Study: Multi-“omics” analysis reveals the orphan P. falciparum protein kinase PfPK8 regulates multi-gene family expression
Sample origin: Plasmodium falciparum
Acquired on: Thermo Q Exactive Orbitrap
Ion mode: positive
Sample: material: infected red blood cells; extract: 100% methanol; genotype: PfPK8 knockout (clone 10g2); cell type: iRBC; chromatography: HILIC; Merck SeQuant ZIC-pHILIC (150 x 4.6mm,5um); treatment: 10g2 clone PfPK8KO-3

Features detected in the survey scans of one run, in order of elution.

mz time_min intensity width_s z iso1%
385.075 13.55 3.0e5 12 - -
308.054 13.55 2.9e5 21 - -
269.074 13.55 1.7e5 12 - -
175.108 13.55 1.6e5 5 - -
97.025 13.55 1.6e5 15 - -
559.158 13.57 1.1e6 14 1 30
1042.196 13.57 7.4e5 11 1 44
247.128 13.57 4.1e5 12 - -
274.187 13.57 3.1e5 12 - -
98.984 13.57 1.7e5 12 - -
409.138 13.57 1.5e5 10 - -
717.114 13.58 5.7e5 12 1 30
134.027 13.58 2.6e5 14 - -
100.112 13.58 2.3e5 16 - -
1064.172 13.58 2.1e5 9 - -
624.165 13.58 1.4e5 10 - -
732.192 13.60 4.6e5 10 - -
386.026 13.60 3.5e5 18 - -
677.133 13.60 1.7e5 10 - -
1065.598 13.60 1.5e5 8 1 36
348.115 13.62 1.0e6 15 - -
368.145 13.62 1.8e5 11 - -
453.410 13.62 1.4e5 13 - -
1002.213 13.62 1.3e5 8 - -
303.166 13.63 3.8e5 12 - -
596.216 13.63 3.5e5 13 - -
316.150 13.63 2.9e5 11 - -
599.401 13.63 1.9e5 56 - -
407.110 13.63 1.6e5 15 - -
656.157 13.63 1.4e5 7 - -
259.092 13.65 2.2e5 9 - -
413.177 13.65 2.2e5 8 - -
388.128 13.65 1.9e5 11 - -
222.097 13.65 1.5e5 11 - -
299.085 13.66 4.5e5 11 - -
315.059 13.66 3.3e5 11 - -
167.034 13.66 2.6e5 23 - -
534.201 13.66 1.4e5 10 2 80
406.131 13.68 3.4e5 13 1 18
247.104 13.68 2.0e5 16 - -
380.166 13.68 1.4e5 6 - -
431.260 13.68 1.2e5 7 - -
384.150 13.70 8.4e5 13 - -
230.113 13.70 4.8e5 13 - -
522.277 13.70 2.6e5 7 - -
401.176 13.70 1.9e5 10 - -
131.129 13.70 1.6e5 13 - -
422.106 13.71 2.1e5 11 - -
424.157 13.71 1.3e5 11 - -
214.091 13.73 1.2e6 23 1 10
593.245 13.73 2.8e5 10 1 28
812.541 13.73 2.3e5 15 1 51
479.199 13.73 2.0e5 11 - -
133.049 13.73 1.3e5 10 - -
219.048 13.74 6.3e5 11 - -
290.171 13.74 4.5e5 15 - -
230.066 13.74 4.2e5 12 - -
179.055 13.74 4.2e5 12 - -
248.076 13.74 2.6e5 13 - -
235.021 13.74 2.3e5 8 - -
212.074 13.74 2.1e5 4 - -
197.066 13.74 1.6e5 11 - -
148.048 13.74 1.2e5 3 - -
566.218 13.78 2.1e5 12 - -
247.185 13.79 9.8e5 13 1 10
547.210 13.79 2.2e5 11 1 19
300.085 13.79 1.7e5 22 - -
170.042 13.79 1.7e5 9 - -
246.208 13.79 1.5e5 5 - -
268.163 13.79 1.4e5 8 - -
146.165 13.79 1.3e5 12 - -
221.176 13.79 1.2e5 6 - -
233.077 13.81 1.3e6 12 1 18
239.106 13.81 7.3e5 4 - -
340.304 13.81 4.8e5 13 - -
458.236 13.81 1.8e5 9 - -
90.055 13.81 1.5e5 24 - -
133.061 13.82 7.4e5 13 - -
190.071 13.82 4.8e5 14 - -
255.059 13.84 1.8e5 9 - -
150.065 13.84 1.2e5 6 - -
221.042 13.85 7.6e5 10 - -
285.069 13.85 6.8e5 8 - -
304.114 13.85 4.6e5 13 - -
309.129 13.85 3.5e5 17 - -
508.261 13.85 2.9e5 6 - -
544.236 13.85 2.2e5 18 - -
168.077 13.85 1.7e5 9 - -
204.098 13.85 1.5e5 9 - -
315.140 13.85 1.5e5 10 - -
387.147 13.87 6.2e5 8 - -
253.085 13.87 4.8e5 11 1 11
301.043 13.87 3.2e5 9 - -
100.112 13.87 2.1e5 9 - -
485.199 13.87 1.4e5 8 - -
686.098 13.89 6.1e5 12 1 40
764.606 13.89 1.3e5 7 - -
410.140 13.90 6.5e5 8 - -
675.106 13.90 5.2e5 7 2 71
340.204 13.90 2.1e5 12 - -
343.306 13.90 2.1e5 7 - -
213.178 13.90 2.0e5 6 - -
183.065 13.90 1.6e5 11 - -
212.068 13.90 1.3e5 11 - -
134.045 13.92 1.1e6 11 - -
111.044 13.92 5.4e5 15 - -
361.208 13.92 3.3e5 11 - -
284.222 13.92 2.4e5 55 - -
99.044 13.92 2.4e5 9 - -
148.065 13.92 2.2e5 8 - -
192.138 13.92 1.8e5 8 - -
347.249 13.92 1.6e5 13 - -
307.213 13.92 1.5e5 6 - -
829.149 13.92 1.4e5 7 - -
129.055 13.93 1.2e6 10 1 5
267.098 13.93 1.0e6 11 - -
342.141 13.93 5.4e5 13 - -
166.050 13.93 5.1e5 39 - -
144.138 13.93 5.0e5 174 - -
223.096 13.93 4.2e5 80 - -
412.138 13.93 4.2e5 8 - -
340.225 13.93 4.1e5 19 - -
161.096 13.93 4.1e5 10 - -
245.077 13.93 3.9e5 9 - -
156.077 13.93 3.9e5 69 - -
299.220 13.93 3.5e5 12 - -
250.188 13.93 3.3e5 104 - -
339.252 13.93 3.2e5 4 - -
215.618 13.93 3.2e5 5 - -
130.966 13.93 3.0e5 4 - -
114.055 13.93 2.3e5 5 - -
195.123 13.93 2.2e5 6 - -
340.805 13.93 2.1e5 16 - -
453.411 13.93 2.0e5 14 - -
349.766 13.93 1.9e5 6 - -
412.304 13.93 1.9e5 7 - -
320.093 13.93 1.7e5 10 - -
228.144 13.93 1.7e5 7 - -
237.063 13.93 1.5e5 5 - -
570.171 13.95 4.5e5 7 - -
289.164 13.95 4.4e5 8 - -
1006.659 13.95 3.5e5 8 2 98
235.634 13.95 3.0e5 8 - -
166.027 13.95 1.7e5 15 - -
226.143 13.95 1.6e5 5 - -
995.671 13.96 7.1e5 6 2 88
1149.712 13.96 6.8e5 10 2 80
966.175 13.96 3.8e5 6 - -
136.057 13.96 2.1e5 13 - -
682.517 13.96 1.9e5 4 - -
828.646 13.98 3.1e5 6 - -
363.218 13.98 2.1e5 7 - -
429.038 13.98 1.8e5 14 - -
610.150 13.99 2.4e5 9 - -
1149.211 14.01 7.7e5 8 - -
242.630 14.01 3.1e5 14 - -
1150.713 14.01 2.5e5 7 - -
97.025 14.01 2.0e5 12 - -
303.068 14.03 1.2e6 14 - -
332.529 14.03 6.9e5 15 - -
97.029 14.03 5.8e5 12 - -
526.375 14.03 2.9e5 7 - -
123.059 14.03 1.3e5 9 - -
136.062 14.04 1.0e6 14 - -
663.996 14.04 8.7e5 12 - -
428.035 14.06 1.4e6 13 - -
497.199 14.06 5.3e5 13 - -
290.081 14.06 4.7e5 10 - -
245.629 14.06 4.3e5 7 - -
425.166 14.06 3.6e5 10 - -
697.539 14.06 3.5e5 7 - -
247.140 14.06 2.9e5 7 - -
971.700 14.07 6.3e5 11 - -
162.022 14.07 6.1e5 13 - -
1124.741 14.07 5.6e5 10 2 89
355.658 14.07 5.1e5 13 - -
373.254 14.07 1.4e5 11 - -
291.064 14.09 8.7e5 13 - -
413.790 14.09 3.1e5 8 - -
107.911 14.09 1.9e5 12 - -
235.172 14.09 1.4e5 15 - -
233.059 14.10 1.1e6 12 - -
308.031 14.10 1.1e6 11 - -
710.310 14.10 6.7e5 13 1 42
430.723 14.10 3.8e5 6 - -
339.252 14.10 3.4e5 6 - -
214.119 14.10 3.3e5 8 - -
173.043 14.10 2.3e5 7 - -
308.150 14.12 9.2e5 16 - -
519.179 14.12 5.1e5 21 - -
245.059 14.12 3.3e5 12 - -
312.091 14.12 2.5e5 10 - -
142.032 14.12 2.1e5 9 - -
505.262 14.13 4.6e5 14 - -
1100.770 14.13 3.3e5 7 2 77
456.209 14.13 2.9e5 27 - -
195.122 14.13 2.0e5 6 - -
338.182 14.15 1.2e6 16 1 21
231.140 14.15 9.2e5 13 2 30
922.257 14.15 6.2e5 10 1 38
